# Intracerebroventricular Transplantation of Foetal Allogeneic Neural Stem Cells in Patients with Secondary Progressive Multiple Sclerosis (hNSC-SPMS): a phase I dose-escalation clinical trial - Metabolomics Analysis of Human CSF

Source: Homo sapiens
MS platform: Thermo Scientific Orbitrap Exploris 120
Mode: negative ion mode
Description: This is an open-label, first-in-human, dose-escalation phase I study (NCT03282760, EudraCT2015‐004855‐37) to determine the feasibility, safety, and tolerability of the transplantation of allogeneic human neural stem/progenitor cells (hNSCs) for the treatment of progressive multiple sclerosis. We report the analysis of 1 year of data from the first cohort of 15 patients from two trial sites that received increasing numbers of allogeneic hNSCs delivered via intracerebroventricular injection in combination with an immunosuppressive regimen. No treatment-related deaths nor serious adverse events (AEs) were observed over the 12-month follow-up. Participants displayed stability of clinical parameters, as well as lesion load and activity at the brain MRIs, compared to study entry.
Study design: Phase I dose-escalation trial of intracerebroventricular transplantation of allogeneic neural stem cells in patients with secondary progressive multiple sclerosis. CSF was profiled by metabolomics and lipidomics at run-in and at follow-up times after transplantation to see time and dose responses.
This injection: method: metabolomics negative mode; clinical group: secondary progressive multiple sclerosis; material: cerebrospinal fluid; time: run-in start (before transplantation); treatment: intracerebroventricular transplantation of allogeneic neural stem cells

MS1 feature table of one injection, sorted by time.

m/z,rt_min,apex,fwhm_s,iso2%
146.035,2.69,7.7e4,8,-
821.117,2.70,1.4e6,3,57
367.262,2.70,1.3e6,12,-
248.080,2.70,4.9e5,11,-
587.107,2.70,4.1e5,1,-
507.031,2.70,1.6e5,2,-
293.179,2.70,1.3e5,7,-
298.156,2.70,1.1e5,7,-
446.084,2.70,1.0e5,4,-
886.111,2.70,1.0e5,1,-
588.341,2.70,1.0e5,5,-
648.110,2.70,9.7e4,2,-
261.985,2.70,9.2e4,5,-
393.296,2.70,8.2e4,4,-
359.048,2.70,6.6e4,4,-
569.329,2.70,6.5e4,4,-
300.026,2.70,1.1e6,1,-
372.065,2.70,9.2e5,1,-
373.063,2.70,7.1e5,1,-
389.077,2.70,5.0e5,2,-
417.341,2.70,4.9e5,12,-
298.046,2.70,3.8e5,2,-
463.059,2.70,3.7e5,1,-
431.033,2.70,3.1e5,2,-
524.112,2.70,3.0e5,1,-
501.087,2.70,2.7e5,2,-
167.020,2.70,2.4e5,2,-
589.086,2.70,2.0e5,1,-
302.023,2.70,1.2e5,1,-
467.123,2.70,1.1e5,4,-
846.622,2.70,9.4e4,4,-
433.030,2.70,8.0e4,4,-
857.093,2.71,1.1e6,2,84
412.343,2.71,2.6e5,2,-
315.058,2.71,1.9e5,2,-
581.050,2.71,1.6e5,3,-
884.112,2.71,1.3e5,3,-
655.068,2.71,1.2e5,4,-
669.298,2.71,1.0e5,4,-
717.105,2.71,1.1e6,1,35
521.083,2.71,9.9e5,2,24
789.035,2.71,7.9e5,1,53
597.081,2.71,2.9e5,2,-
649.089,2.71,1.9e5,2,-
596.102,2.71,1.1e5,2,-
524.062,2.71,1.1e5,1,-
614.358,2.71,1.0e5,4,-
721.147,2.71,1.0e5,5,-
634.058,2.71,9.3e4,1,-
560.057,2.71,6.6e4,1,-
714.105,2.72,7.3e4,1,-
166.994,2.72,2.5e5,6,-
609.154,2.73,2.8e5,4,-
377.290,2.73,1.4e5,8,-
649.053,2.73,9.4e4,1,-
611.151,2.73,8.4e4,3,-
133.992,2.73,6.9e4,4,-
266.151,2.73,6.7e4,5,-
647.128,2.73,3.1e5,5,-
314.083,2.73,1.9e5,6,-
463.328,2.73,7.2e5,2,-
351.231,2.73,6.1e5,1,-
439.283,2.73,3.7e5,1,-
701.594,2.73,3.3e5,2,-
361.259,2.73,2.4e5,2,-
512.362,2.73,1.7e5,6,-
449.312,2.73,1.5e5,2,-
677.550,2.73,1.4e5,2,-
657.102,2.73,1.1e5,3,-
585.528,2.73,9.0e4,2,-
779.571,2.73,8.8e4,2,-
418.326,2.73,6.8e4,3,-
309.205,2.74,5.9e5,2,-
323.190,2.74,4.8e5,1,-
635.474,2.74,3.2e5,2,-
285.160,2.74,1.3e5,1,-
443.259,2.74,6.5e4,1,-
689.325,2.74,2.7e5,1,-
785.054,2.74,2.6e5,2,79
685.115,2.74,1.8e5,2,-
388.299,2.74,1.6e5,2,-
372.294,2.74,1.3e5,2,-
171.139,2.74,8.4e4,3,-
896.184,2.75,1.2e6,4,54
373.063,2.75,9.3e5,2,-
300.026,2.75,7.2e5,2,-
645.131,2.75,4.7e5,5,-
836.187,2.75,4.2e5,6,-
951.125,2.75,3.9e5,5,73
412.343,2.75,3.3e5,2,-
648.128,2.75,1.7e5,4,-
525.131,2.75,1.3e5,1,-
798.127,2.75,1.3e5,2,-
392.317,2.75,1.2e5,4,-
672.149,2.75,1.1e5,5,-
89.042,2.75,1.0e5,2,-
797.126,2.75,9.6e4,2,-
156.912,2.75,9.5e4,2,-
571.112,2.75,8.7e4,5,-
226.028,2.75,8.1e4,3,-
653.087,2.75,6.5e4,5,-
160.937,2.75,6.3e4,2,-
725.087,2.75,2.5e5,1,67
225.032,2.75,7.7e4,2,-
599.060,2.76,2.0e5,2,-
610.154,2.76,9.4e4,4,-
74.991,2.76,6.5e4,2,-
807.157,2.76,6.3e4,3,-
633.058,2.76,1.3e6,1,68
660.076,2.76,2.5e5,1,-
315.058,2.76,1.9e5,2,-
564.089,2.76,1.7e5,1,-
613.076,2.76,1.4e5,4,-
955.122,2.76,1.1e5,4,-
739.103,2.76,8.6e4,2,-
584.079,2.77,1.2e6,1,27
524.079,2.77,2.4e5,1,-
639.019,2.77,1.6e5,1,-
242.056,2.77,2.4e5,3,-
883.083,2.77,1.9e5,1,-
243.053,2.77,1.2e5,1,-
891.231,2.77,9.3e4,2,-
140.986,2.77,7.2e4,2,-
302.985,2.78,7.1e5,1,-
655.050,2.78,5.4e5,1,52
595.102,2.78,5.2e5,1,-
451.058,2.78,4.8e5,1,-
877.215,2.78,3.7e5,2,62
435.045,2.78,3.4e5,1,-
596.102,2.78,3.3e5,1,-
819.137,2.78,2.4e5,1,-
92.022,2.78,1.0e5,2,-
919.057,2.78,8.9e4,2,-
317.072,2.78,6.3e4,2,-
149.010,2.78,7.9e5,6,-
529.067,2.78,3.4e5,1,-
241.063,2.78,3.0e5,3,-
881.083,2.78,2.4e5,3,-
377.004,2.78,2.0e5,1,-
93.021,2.78,1.9e5,1,-
150.009,2.78,1.3e5,3,-
465.119,2.78,1.2e6,3,-
136.863,2.78,5.0e5,14,-
431.088,2.78,2.8e5,1,-
529.104,2.78,2.4e5,2,-
683.172,2.79,1.2e6,2,-
551.148,2.79,8.4e5,2,-
550.127,2.79,7.9e5,2,-
123.902,2.79,6.3e5,14,-
565.164,2.79,4.4e5,2,-
135.971,2.79,3.3e5,1,-
467.115,2.79,2.2e5,2,-
543.119,2.79,1.2e6,2,22
575.109,2.79,9.0e5,2,27
603.140,2.79,4.7e5,2,-
905.229,2.79,4.6e5,1,-
119.947,2.79,2.8e5,1,-
837.187,2.79,2.4e5,4,-
449.097,2.80,4.2e5,2,-
449.044,2.80,1.2e6,2,-
506.118,2.80,7.7e5,2,-
579.052,2.80,6.6e5,2,-
511.115,2.80,4.5e5,2,-
549.132,2.80,3.2e5,2,-
583.512,2.81,6.7e5,2,-
661.490,2.81,6.2e5,1,-
727.610,2.81,5.4e5,1,-
335.221,2.81,4.8e5,2,-
582.117,2.81,4.3e5,2,-
445.084,2.81,1.4e6,1,19
445.239,2.81,4.7e5,6,-
512.361,2.81,2.4e5,3,-
587.339,2.82,6.1e5,2,-
373.117,2.82,1.7e5,2,-
372.276,2.82,1.4e6,2,-
166.040,2.82,1.3e6,2,-
255.233,2.82,8.5e5,2,-
239.077,2.82,5.8e5,2,-
66.010,2.82,1.7e5,2,-
817.158,2.82,1.4e5,2,-
138.860,2.82,1.2e5,2,-
128.035,2.82,1.1e5,2,-
115.040,2.82,9.8e4,2,-
837.186,2.82,8.3e4,1,-
429.195,2.83,9.4e5,2,-
613.541,2.83,2.5e5,1,-
473.385,2.83,3.7e5,2,-
283.264,2.83,3.6e5,3,-
519.391,2.83,3.2e5,3,-
617.482,2.83,2.1e5,2,-
923.399,2.83,1.6e5,1,-
469.283,2.83,1.5e5,2,-
505.052,2.83,9.4e4,1,-
885.549,2.83,8.5e4,2,-
877.216,2.84,8.7e5,4,-
878.216,2.84,8.5e5,3,46
785.054,2.84,7.9e5,1,73
279.233,2.84,5.7e5,1,-
731.066,2.84,5.5e5,3,-
732.067,2.84,4.4e5,2,-
677.550,2.84,3.1e5,2,-
789.050,2.84,2.6e5,1,-
441.263,2.84,2.3e5,3,-
749.077,2.84,2.1e5,1,-
636.128,2.84,2.0e5,2,-
571.494,2.84,2.0e5,2,-
305.197,2.84,1.9e5,2,-
611.330,2.84,1.6e5,2,-
569.328,2.84,1.3e5,2,-
613.076,2.84,3.6e5,1,-
891.231,2.84,3.0e5,3,71
221.121,2.84,2.8e5,5,-
367.262,2.85,3.3e5,2,-
65.015,2.85,3.3e5,3,-
135.971,2.85,2.1e5,3,-
417.322,2.85,1.9e5,2,-
156.945,2.85,1.9e5,2,-
503.084,2.85,1.2e5,1,-
136.863,2.85,4.4e5,4,-
595.102,2.85,3.9e5,3,-
663.105,2.85,2.1e5,1,-
665.102,2.85,1.7e5,1,-
92.021,2.86,1.2e6,2,-
275.054,2.86,1.1e6,2,-
571.513,2.86,4.9e5,1,-
155.002,2.86,4.8e5,4,-
821.116,2.86,3.0e5,4,-
337.205,2.86,2.7e5,2,-
103.040,2.86,1.7e5,2,-
317.072,2.86,1.2e6,2,-
241.039,2.86,1.1e6,2,-
126.965,2.86,8.3e5,30,-
227.022,2.86,7.5e5,1,-
299.099,2.86,7.3e5,2,-
567.088,2.86,6.5e5,2,-
433.066,2.86,5.1e5,1,-
216.854,2.86,4.9e5,3,-
150.009,2.86,4.1e5,1,-
431.033,2.86,3.4e5,5,-
236.096,2.86,3.2e5,3,-
584.078,2.86,3.0e5,1,-
449.295,2.86,2.9e5,1,-
448.064,2.86,2.8e5,3,-
595.156,2.86,2.4e5,2,-
285.083,2.86,2.1e5,2,-
87.009,2.86,2.0e5,3,-
285.065,2.87,7.3e5,1,-
300.026,2.87,7.0e5,2,-
119.947,2.87,6.9e5,1,-
803.106,2.87,5.9e5,6,-
323.220,2.87,5.5e5,1,-
74.990,2.87,5.0e5,1,-
93.001,2.87,4.9e5,2,-
321.063,2.87,4.2e5,1,-
453.271,2.87,4.0e5,3,-
225.008,2.87,3.9e5,2,-
127.001,2.87,3.5e5,2,-
359.084,2.87,2.8e5,1,-
365.164,2.87,2.6e5,5,-
92.928,2.87,2.5e5,2,-
857.093,2.87,5.4e5,4,107
301.023,2.87,4.7e5,3,-
277.051,2.87,4.1e5,2,-
805.104,2.87,3.0e5,5,-
511.115,2.87,9.0e5,1,-
504.122,2.87,8.6e5,2,-
703.341,2.87,7.5e5,1,-
449.043,2.87,5.2e5,2,-
596.102,2.87,2.4e5,2,-
151.006,2.87,2.0e5,3,-
671.154,2.88,1.1e6,1,-
611.133,2.88,5.3e5,2,-
929.132,2.88,5.0e5,1,66
136.892,2.88,4.7e5,3,-
723.108,2.88,4.4e5,2,-
597.081,2.88,3.9e5,4,-
444.245,2.88,3.6e5,2,-
135.895,2.88,3.3e5,3,-
419.151,2.88,3.0e5,2,-
366.268,2.88,1.9e5,1,-
367.262,2.88,4.4e5,1,-
68.996,2.88,4.1e5,2,-
391.306,2.88,3.8e5,1,-
166.994,2.88,2.5e5,1,-
677.550,2.89,3.0e5,1,-
804.106,2.89,3.9e5,5,-
732.067,2.89,3.6e5,1,-
806.104,2.89,1.4e5,3,-
893.156,2.90,1.3e6,4,67
533.352,2.90,7.6e5,4,-
283.264,2.90,6.4e5,4,-
593.373,2.90,4.0e5,4,-
617.482,2.90,3.5e5,4,-
701.594,2.90,3.1e5,3,-
611.384,2.90,2.8e5,3,-
465.307,2.90,2.4e5,4,-
88.004,2.90,2.3e5,8,-
660.568,2.90,2.0e5,2,-
846.621,2.90,1.9e5,2,-
149.061,2.90,1.8e5,2,-
74.991,2.90,1.7e5,3,-
93.021,2.90,1.5e5,6,-
128.035,2.90,1.5e5,4,-
557.479,2.90,1.4e5,2,-
551.363,2.90,1.3e5,4,-
844.607,2.90,1.3e5,6,-
156.912,2.90,1.2e5,3,-
701.521,2.90,7.3e5,2,-
407.266,2.90,4.6e5,4,-
613.542,2.90,4.3e5,2,-
803.662,2.90,4.2e5,2,-
583.494,2.90,2.6e5,2,-
898.151,2.90,2.4e5,2,-
103.040,2.90,1.9e5,1,-
227.202,2.90,1.8e5,3,-
449.294,2.90,1.7e5,8,-
479.338,2.90,1.6e5,2,-
147.947,2.90,8.8e4,2,-
627.521,2.91,7.0e5,1,-
115.040,2.91,1.4e5,3,-
66.010,2.91,1.0e5,8,-
473.385,2.91,9.0e5,2,-
585.510,2.91,5.0e5,2,-
845.617,2.91,2.6e5,2,-
701.503,2.91,2.2e5,2,-
641.573,2.91,1.9e5,1,-
432.032,2.91,9.6e4,2,-
254.221,2.91,8.5e4,2,-
269.249,2.91,7.6e4,6,-
896.154,2.91,4.9e5,5,-
427.200,2.91,3.4e5,2,-
537.078,2.91,2.5e5,1,-
804.665,2.91,1.9e5,2,-
785.670,2.91,1.4e5,2,-
117.056,2.91,8.2e4,2,-
449.258,2.92,7.4e5,3,-
609.510,2.92,5.1e5,2,-
614.075,2.92,2.0e5,2,-
538.078,2.92,1.7e5,2,-
198.932,2.92,1.3e5,4,-
613.076,2.92,3.1e5,4,-
956.151,2.92,1.5e5,3,-
121.030,2.92,1.0e5,2,-
469.283,2.92,1.0e5,4,-
157.087,2.92,8.6e4,4,-
446.085,2.92,8.5e4,2,-
371.066,2.93,9.9e5,2,-
748.147,2.93,9.8e5,1,50
869.186,2.93,6.1e5,2,-
89.024,2.93,5.1e5,14,-
524.112,2.93,5.0e5,4,-
299.044,2.93,3.8e5,3,-
519.391,2.93,3.7e5,5,-
589.336,2.93,2.6e5,2,-
715.610,2.93,2.5e5,1,-
536.381,2.93,2.3e5,3,-
323.220,2.93,2.2e5,2,-
419.152,2.93,2.2e5,1,-
588.341,2.93,2.1e5,5,-
87.009,2.93,1.4e5,10,-
309.174,2.93,1.1e5,4,-
569.329,2.93,1.0e5,3,-
612.386,2.93,9.9e4,1,-
154.947,2.93,7.5e4,1,-
665.102,2.93,7.4e4,2,-
599.131,2.93,7.2e4,3,-
257.176,2.93,7.0e4,3,-
146.035,2.93,6.9e4,5,-
443.242,2.93,1.1e6,3,-
239.077,2.93,9.1e5,9,-
929.132,2.93,5.7e5,2,85
867.187,2.93,5.7e5,2,-
265.148,2.93,5.0e5,8,-
417.341,2.93,3.9e5,8,-
136.863,2.93,3.3e5,1,-
172.958,2.93,2.4e5,2,-
368.266,2.93,2.4e5,6,-
441.263,2.93,2.2e5,4,-
327.254,2.93,1.7e5,2,-
647.110,2.93,1.5e5,2,-
957.152,2.93,1.4e5,2,-
958.150,2.93,1.4e5,2,-
881.083,2.93,1.4e5,3,-
678.552,2.93,1.4e5,3,-
882.083,2.93,1.3e5,1,-
481.302,2.93,1.3e5,2,-
679.547,2.93,1.3e5,4,-
465.110,2.93,1.3e5,2,-
663.104,2.93,1.3e5,2,-
448.063,2.93,1.1e5,1,-
919.057,2.93,1.1e5,1,-
449.061,2.93,1.0e5,4,-
285.083,2.93,9.6e4,3,-
373.117,2.93,9.0e4,5,-
421.148,2.93,8.9e4,6,-
349.055,2.93,8.8e4,6,-
446.242,2.93,7.4e4,4,-
305.197,2.94,3.0e5,7,-
501.086,2.94,2.9e5,4,-
312.098,2.94,1.5e5,2,-
